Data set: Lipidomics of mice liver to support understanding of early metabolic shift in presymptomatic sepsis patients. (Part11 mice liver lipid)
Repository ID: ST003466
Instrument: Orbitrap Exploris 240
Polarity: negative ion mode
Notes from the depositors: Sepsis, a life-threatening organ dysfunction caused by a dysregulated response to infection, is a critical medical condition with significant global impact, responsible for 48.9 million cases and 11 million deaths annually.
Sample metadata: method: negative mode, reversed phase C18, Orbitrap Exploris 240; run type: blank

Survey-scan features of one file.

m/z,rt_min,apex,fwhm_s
938.789,20.29,4.6e4,6
391.004,20.29,3.2e4,12
715.847,20.30,4.5e4,26
460.865,20.30,4.3e4,10
719.863,20.30,4.0e4,26
750.808,20.30,2.7e4,6
427.862,20.30,2.6e4,5
295.955,20.31,3.3e4,6
461.116,20.31,3.1e4,6
254.101,20.31,2.7e4,7
607.328,20.31,2.5e4,9
830.760,20.32,5.5e4,32
710.824,20.32,3.8e4,7
727.814,20.32,3.7e4,8
680.836,20.33,4.0e4,10
893.811,20.33,3.6e4,4
859.777,20.33,3.0e4,7
451.851,20.34,3.0e4,15
828.825,20.34,3.0e4,5
207.976,20.36,3.9e4,23
422.230,20.36,3.1e4,5
758.851,20.36,3.0e4,8
254.917,20.37,4.6e4,32
370.886,20.37,4.1e4,14
597.134,20.38,4.1e4,24
1002.768,20.38,3.9e4,7
587.826,20.38,3.8e4,12
424.833,20.38,3.7e4,7
232.932,20.38,3.5e4,24
329.925,20.38,3.0e4,11
349.912,20.38,2.4e4,5
815.793,20.39,4.5e4,14
614.920,20.39,4.5e4,14
344.135,20.39,3.5e4,9
261.938,20.39,3.3e4,3
475.174,20.39,2.8e4,6
1054.779,20.40,4.7e4,4
478.390,20.40,4.4e4,27
992.741,20.40,4.2e4,3
339.911,20.40,4.1e4,23
